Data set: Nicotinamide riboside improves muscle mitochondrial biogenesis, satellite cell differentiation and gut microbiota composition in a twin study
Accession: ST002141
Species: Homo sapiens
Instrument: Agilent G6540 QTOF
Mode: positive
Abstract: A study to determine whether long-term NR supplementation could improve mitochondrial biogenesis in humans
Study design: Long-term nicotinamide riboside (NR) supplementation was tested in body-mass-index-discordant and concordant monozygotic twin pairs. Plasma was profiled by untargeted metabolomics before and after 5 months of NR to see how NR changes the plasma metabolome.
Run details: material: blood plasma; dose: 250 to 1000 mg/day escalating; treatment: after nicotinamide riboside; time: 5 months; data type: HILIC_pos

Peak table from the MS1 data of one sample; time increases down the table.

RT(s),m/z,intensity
642,252.185,4.3e2
642,235.000,4.3e2
642,239.149,1.6e3
643,227.177,5.5e2
643,780.635,4.4e2
644,196.126,1.1e3
644,124.039,7.0e2
644,644.496,4.2e2
644,322.288,4.0e2
645,165.112,9.0e2
645,593.596,7.5e2
645,336.318,7.5e2
645,145.076,6.8e2
645,550.628,4.6e2
645,742.616,4.5e2
645,728.606,4.0e2
645,508.545,4.0e2
645,522.595,5.3e2
645,369.384,4.6e2
646,214.182,3.8e2
646,497.423,5.3e2
646,148.111,5.0e2
646,536.575,3.9e2
648,172.955,8.8e2
648,333.298,6.5e2
648,139.048,4.6e2
648,337.330,4.1e2
649,133.085,4.4e2
649,262.252,4.2e2
649,235.090,3.9e2
650,701.629,3.7e2
651,135.054,4.7e2
651,378.321,4.6e2
651,684.605,4.2e2
651,325.200,5.0e2
651,683.603,4.8e2
651,768.706,4.0e2
653,408.367,1.8e3
653,700.624,6.2e2
653,381.339,7.0e2
653,226.125,4.5e2
653,824.766,4.0e2
653,319.286,3.9e2
654,822.754,5.6e2
654,497.420,3.9e2
654,337.324,5.6e2
654,848.765,4.6e2
654,902.818,4.2e2
654,796.742,3.7e2
655,123.099,6.3e2
655,876.799,6.3e2
655,256.262,4.7e2
655,836.769,4.6e2
656,226.161,1.2e3
656,230.177,5.1e2
656,528.436,3.9e2
656,900.798,3.7e2
656,123.055,6.7e2
656,211.087,4.4e2
657,109.076,1.4e3
657,675.676,9.6e2
659,309.299,6.4e2
659,114.055,4.1e2
659,169.086,4.0e2
659,385.350,8.2e2
659,262.253,5.5e2
659,279.161,5.1e2
660,372.272,7.1e2
660,410.347,5.6e2
661,676.672,4.1e2
661,306.279,3.7e2
661,604.385,1.5e3
661,245.194,8.8e2
661,234.099,6.9e2
661,316.319,5.4e2
661,138.103,4.4e2
661,107.069,4.3e2
661,216.194,3.9e2
661,172.170,3.9e2
662,136.051,9.5e2
662,295.226,5.1e2
662,152.100,4.3e2
662,213.143,3.9e2
663,378.322,9.4e2
663,462.324,6.2e2
663,116.071,4.3e2
664,234.223,5.2e2
664,538.538,7.4e2
664,347.315,6.1e2
664,350.289,4.3e2
665,572.458,5.3e2
665,283.176,4.8e2
665,422.347,4.1e2
665,364.307,6.1e2
665,196.127,5.1e2
665,484.407,4.7e2
666,206.192,6.1e2
666,466.370,4.1e2
666,235.132,4.0e2
667,212.146,1.8e3
